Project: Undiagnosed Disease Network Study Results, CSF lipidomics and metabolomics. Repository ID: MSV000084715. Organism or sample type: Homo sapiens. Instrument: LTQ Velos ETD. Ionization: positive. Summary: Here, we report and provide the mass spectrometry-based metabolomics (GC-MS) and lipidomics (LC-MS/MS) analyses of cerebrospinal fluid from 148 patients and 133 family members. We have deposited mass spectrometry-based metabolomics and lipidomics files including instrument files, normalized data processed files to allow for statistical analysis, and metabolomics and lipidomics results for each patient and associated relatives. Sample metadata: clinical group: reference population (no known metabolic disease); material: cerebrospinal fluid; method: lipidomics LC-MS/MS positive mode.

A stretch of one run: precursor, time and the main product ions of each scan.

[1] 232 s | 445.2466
{"mzs": [195.0880,209.0827,252.1767,283.2100,297.1675,311.1855,312.2105,313.2556,317.2102,327.3282,357.3537,361.0986,369.2562,381.2956,385.0796,387.3224,389.0486,399.3871,400.2190,401.2183,409.4107,410.3503,411.3840,413.3470,427.2903,428.3148,429.1587,436.8099], "intensities": [8,7,9,7,19,8,7,21,11,7,13,10,16,9,29,25,13,12,10,16,11,8,10,18,100,45,62,12]}

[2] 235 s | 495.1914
{"mzs": [369.1752,435.2351,439.1398,495.1978], "intensities": [13,5,100,31]}

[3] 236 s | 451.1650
{"mzs": [331.1478,387.1935,395.0874,433.1552], "intensities": [4,54,100,47]}

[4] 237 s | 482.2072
{"mzs": [419.2808,422.3043,425.2499,426.2166,440.0746,464.2614,465.2022], "intensities": [4,4,5,5,4,13,100]}

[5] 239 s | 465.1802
{"mzs": [331.1355,387.1919,409.0971,433.1739,433.7782], "intensities": [3,65,48,100,3]}

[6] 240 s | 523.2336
{"mzs": [421.2682,435.1172,463.3131,465.1283,505.3844,506.1465,513.6647,514.8260], "intensities": [6,4,11,100,13,19,4,20]}

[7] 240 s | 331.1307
{"mzs": [101.0898,175.0525,181.0742,227.0977,231.0818,275.1001,313.1717,314.2002], "intensities": [5,73,6,10,42,100,11,3]}

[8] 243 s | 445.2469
{"mzs": [123.0607,205.2447,235.2487,268.1340,271.3050,313.1253,317.1531,333.2564,357.3998,368.2012,369.1581,371.1762,376.1274,381.9918,385.3521,387.2961,389.1153,392.3541,401.2914,409.0631,410.4138,417.3211,426.4098,427.4118,428.3809,429.0612,436.1989,436.8321], "intensities": [5,10,13,5,5,10,9,11,6,7,19,6,5,17,9,8,14,7,12,10,8,8,6,93,100,24,5,17]}

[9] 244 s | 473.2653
{"mzs": [252.9947,267.1143,269.2429,281.1437,283.0737,285.1755,325.2706,341.2002,343.2721,357.1173,372.3125,385.3089,399.1587,409.2059,410.3549,412.4754,413.2704,415.2831,417.1924,422.3236,425.4244,426.2631,427.4244,441.3994,455.3018,456.3179,464.9005,467.4255], "intensities": [4,8,6,5,4,4,5,6,7,4,6,6,4,25,4,4,8,10,19,4,24,5,4,6,29,12,6,100]}

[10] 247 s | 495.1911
{"mzs": [369.1691,439.1003], "intensities": [14,100]}

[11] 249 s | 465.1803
{"mzs": [331.1206,387.1673,409.1313,433.1180], "intensities": [4,63,40,100]}

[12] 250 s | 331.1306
{"mzs": [83.0633,101.0402,175.0158,181.0013,227.0339,231.0497,275.0456,313.1667], "intensities": [10,4,72,7,10,43,100,8]}

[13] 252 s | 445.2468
{"mzs": [205.1587,211.2288,217.1220,248.1734,256.8542,269.2575,271.2612,288.2810,297.1318,307.2638,308.0715,313.1203,325.3474,339.3623,355.2610,385.1766,386.7075,389.0615,391.2095,409.4262,410.2346,413.3587,417.0042,427.3447,428.3429,429.2233,436.2728,436.8774], "intensities": [13,10,11,16,10,13,10,16,14,16,10,26,15,22,23,61,34,29,16,19,12,37,13,100,50,75,17,29]}

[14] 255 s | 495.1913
{"mzs": [369.1800,439.1167,439.8716], "intensities": [14,100,3]}

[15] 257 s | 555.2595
{"mzs": [492.9012,496.3578,497.2494,502.9009,537.3701], "intensities": [16,5,100,15,4]}

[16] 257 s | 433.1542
{"mzs": [321.0160,347.0827,377.0622,387.1813,388.1591,396.2996,414.2792,415.2994], "intensities": [16,4,100,3,5,5,4,3]}

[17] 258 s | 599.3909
{"mzs": [159.0514,166.1515,184.1176,202.0692,216.1157,242.2056,298.1804,302.1862,385.2692,416.2209,424.2751,459.2424,467.3392,499.2849,536.7915,538.3659,546.8655,581.4025], "intensities": [7,6,34,4,100,3,99,39,55,37,4,4,85,41,5,6,9,5]}

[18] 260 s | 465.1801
{"mzs": [331.1780,387.2116,409.1326,433.1602,433.7777], "intensities": [4,63,40,100,3]}

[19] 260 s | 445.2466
{"mzs": [140.1828,169.0910,223.0619,251.2095,269.2565,297.1963,300.9837,307.3726,315.2708,328.2040,337.3724,346.3824,357.1293,361.2725,367.1942,383.9362,385.3441,386.1418,387.1922,389.3219,398.2824,408.1866,409.2774,410.3473,417.3816,427.2847,428.1872,429.1810], "intensities": [18,14,10,13,8,24,18,9,26,10,9,30,26,17,7,8,8,13,22,36,13,32,12,14,8,100,39,66]}

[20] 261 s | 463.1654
{"mzs": [275.0085,351.0399,407.1027,463.1656], "intensities": [9,17,100,26]}

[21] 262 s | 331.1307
{"mzs": [83.0760,101.1195,174.9689,181.0522,227.0298,231.0407,275.0051,331.1276], "intensities": [9,4,69,7,10,45,100,93]}

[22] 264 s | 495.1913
{"mzs": [369.1928,439.1610,495.1861], "intensities": [13,100,25]}

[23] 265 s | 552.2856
{"mzs": [465.0975,466.0684,492.3591,493.2662,496.5443,534.4666,543.8129,544.5046], "intensities": [100,6,3,3,3,4,39,6]}

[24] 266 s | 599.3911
{"mzs": [159.0625,166.1168,184.1574,202.1037,216.0959,242.2260,298.1847,302.2235,385.2405,416.2538,459.2825,467.3633,499.2904,500.3307,537.0606,599.3974], "intensities": [6,5,60,4,81,4,100,33,40,12,9,46,72,4,4,83]}

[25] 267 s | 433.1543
{"mzs": [321.0963,347.1127,377.1106,387.2342,388.2180], "intensities": [24,6,100,5,7]}

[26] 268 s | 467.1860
{"mzs": [332.1285,387.2163,388.2177,389.1897,409.1273,410.1085,411.1099,433.2357,434.1870,435.1068], "intensities": [4,11,66,47,6,23,17,11,100,74]}

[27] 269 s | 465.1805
{"mzs": [331.1400,387.2123,409.1245,433.1819], "intensities": [4,66,26,100]}

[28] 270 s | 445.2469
{"mzs": [188.9257,206.1698,212.1647,227.1698,230.1607,305.1990,329.3247,339.1337,341.0941,343.3712,356.4324,359.2325,368.2199,383.2853,387.2157,391.2583,397.2226,404.1862,411.3515,416.9237,427.4522,428.2278,429.1841], "intensities": [37,19,22,54,17,13,21,19,9,7,19,100,18,61,23,40,22,32,65,13,15,32,47]}

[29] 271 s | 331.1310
{"mzs": [83.0463,101.1257,175.0062,181.0330,227.0280,231.0662,275.0612,313.3067], "intensities": [10,4,74,7,8,45,100,3]}

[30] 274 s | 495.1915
{"mzs": [369.2077,439.1262,440.0648], "intensities": [13,100,4]}

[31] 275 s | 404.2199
{"mzs": [97.1299,99.0216,125.1152,151.0667,159.1188,163.1983,167.1199,185.0313,197.2222,199.0829,201.1655,238.9616,255.1332,312.3297,325.2999,330.1644,334.2618,341.2322,344.3045,349.1602,351.3110,353.1603,368.3471,369.3755,372.2774,385.7370,387.2464,395.6874], "intensities": [6,4,4,4,4,5,4,6,3,5,4,4,4,14,3,8,4,3,6,27,4,5,5,15,8,8,100,16]}

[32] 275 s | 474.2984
{"mzs": [119.0133,185.1456,227.0998,342.4203,365.3076,370.1564,387.1901,411.2264,412.1418,414.2433,417.4891,438.2666,439.2622,455.6850,456.5590,457.2294,465.7542,467.9120], "intensities": [3,4,4,4,3,4,100,3,5,5,4,4,22,10,24,40,4,18]}

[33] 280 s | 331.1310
{"mzs": [83.0210,101.1223,175.0253,181.0072,226.9905,231.0323,275.0661,313.2274], "intensities": [10,5,69,5,9,42,100,4]}

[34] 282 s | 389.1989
{"mzs": [175.0162,277.0732,331.1306,332.1348,333.1366,389.1998], "intensities": [3,4,3,30,100,29]}

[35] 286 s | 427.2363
{"mzs": [179.2014,181.1307,185.0934,223.1793,240.9807,251.1636,267.0425,269.1379,280.9502,295.1719,297.1725,315.2498,325.7167,334.0918,334.7766,339.1223,353.2754,367.2517,368.3451,369.1378,381.3096,382.3851,384.9094,391.2617,395.3147,408.4567,409.2545,410.2374], "intensities": [6,6,13,11,5,7,8,38,10,7,11,62,8,97,55,14,8,37,8,17,10,6,11,13,7,10,100,35]}

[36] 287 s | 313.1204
{"mzs": [83.0480,175.0215,227.1053,231.1295,256.9903,277.2350,283.1891,295.1933], "intensities": [58,29,8,3,100,4,4,12]}

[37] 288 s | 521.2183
{"mzs": [237.0666,303.2055,335.0363,347.2366,371.1043,391.1539,407.3208,415.0319,417.2112,419.7114,421.7207,422.3532,428.7829,433.0867,447.2670,448.1670,461.2438,462.4655,463.3415,464.2980,465.0967,475.2777,477.1382,502.3156,503.3442,504.3419,512.7338,515.4453], "intensities": [6,25,5,5,20,9,8,6,6,7,17,6,100,9,10,4,20,6,18,7,9,9,6,7,55,38,14,26]}

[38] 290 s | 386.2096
{"mzs": [327.2630,331.1567,341.2943,351.2884,354.2827,368.1368,369.1571], "intensities": [3,4,4,6,4,17,100]}

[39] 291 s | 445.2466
{"mzs": [117.1276,123.1308,241.2062,255.2930,270.9912,297.2680,313.2911,315.2198,333.1830,341.0372,357.3262,369.2610,370.3484,373.2124,382.2490,385.2436,387.1519,389.1434,399.4156,401.2503,407.2525,409.2231,413.3979,417.4111,427.3302,428.4048,429.2572,436.8724], "intensities": [18,11,10,8,12,8,20,16,33,8,16,8,11,9,20,29,40,100,7,10,13,19,8,8,94,63,75,12]}

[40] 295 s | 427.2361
{"mzs": [123.0862,159.1418,181.1442,185.1244,203.1675,209.1393,267.2263,269.1705,283.2310,295.1538,297.2063,309.2343,315.2573,326.2527,334.0711,334.7286,339.2306,353.2215,367.1732,369.0302,383.3677,385.1886,391.3629,407.2452,408.3369,409.2839,410.4121,418.2299], "intensities": [6,5,4,18,5,7,5,28,4,8,9,4,27,4,100,45,6,8,24,11,4,8,6,5,4,44,18,5]}

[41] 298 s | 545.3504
{"mzs": [371.1603,387.2904,415.2754,444.6931,445.5474,472.8482,478.3333,478.9889,482.4196,485.2058,486.2450,487.3746,488.1476,489.1196,495.2437,527.2645,528.3737], "intensities": [3,3,3,3,3,5,60,3,7,11,4,6,100,10,18,16,6]}

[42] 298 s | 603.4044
{"mzs": [510.0130,510.8774,536.7700,545.3190,546.9753,585.3558,586.4258,594.8605], "intensities": [25,5,15,100,4,10,6,8]}

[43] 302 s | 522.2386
{"mzs": [413.4923,422.0951,422.9354,448.3480,449.1616,466.1774,504.4572,505.2512,513.6559], "intensities": [4,32,8,6,100,15,16,38,5]}

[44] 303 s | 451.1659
{"mzs": [331.1965,387.2264,393.2583,394.3578,395.1321,433.1625], "intensities": [5,62,6,31,100,52]}

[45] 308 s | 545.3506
{"mzs": [207.7755,300.1289,329.0468,353.0707,362.1353,391.4285,415.2540,419.0096,463.0803,472.7228,478.3218,479.0518,485.1636,488.1695,489.1935,498.9226,510.1495,514.9323,523.0155,527.4334,528.3431,533.9272,536.4666,539.6618], "intensities": [3,4,3,3,3,3,5,4,4,9,100,7,3,9,10,17,3,3,6,12,3,8,27,14]}

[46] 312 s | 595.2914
{"mzs": [103.0395,121.0284,133.0862,213.0543,409.1075,425.1136,481.1759,539.2285], "intensities": [3,4,9,8,10,30,100,10]}

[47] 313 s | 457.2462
{"mzs": [98.0962,123.0416,133.0848,135.9841,156.1385,157.1420,167.8964,190.9820,213.0083,325.1586,333.3759,372.1602,398.0868,401.0319,404.4619,457.2443], "intensities": [5,4,5,3,100,14,4,4,95,6,3,4,3,7,3,19]}

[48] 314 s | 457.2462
{"mzs": [123.1438,156.1236,213.0044,309.0638,325.2070,327.2578,331.0852,355.3293,356.3555,357.2196,369.1982,390.0581,390.8606,394.3255,397.1111,399.2047,400.0771,401.0085,411.2406,413.3025,415.4240,421.3350,427.3265,438.5009,439.2518,440.2574,448.4376,451.1738], "intensities": [5,58,33,5,5,7,5,7,18,13,14,100,32,6,22,5,15,25,5,11,7,8,7,11,38,18,7,5]}

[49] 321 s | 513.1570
{"mzs": [177.0316,189.0315,213.0083,245.0943,401.0325,457.0954,513.1581], "intensities": [4,4,100,5,12,50,5]}

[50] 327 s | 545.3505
{"mzs": [123.0905,152.9815,199.0703,325.3260,345.3652,371.4221,396.9274,423.3720,435.9409,437.7045,443.8939,445.1393,445.9034,459.4990,473.0014,474.0999,478.0203,479.3787,484.1950,485.2417,487.2987,487.9597,489.2719,496.6621,503.4487,527.3790,536.2726,545.3572], "intensities": [9,10,7,6,5,7,9,11,17,6,10,45,9,81,14,22,15,9,19,34,6,11,9,5,8,19,18,100]}

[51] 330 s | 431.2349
{"mzs": [263.0471,319.1098,375.1728], "intensities": [16,74,100]}
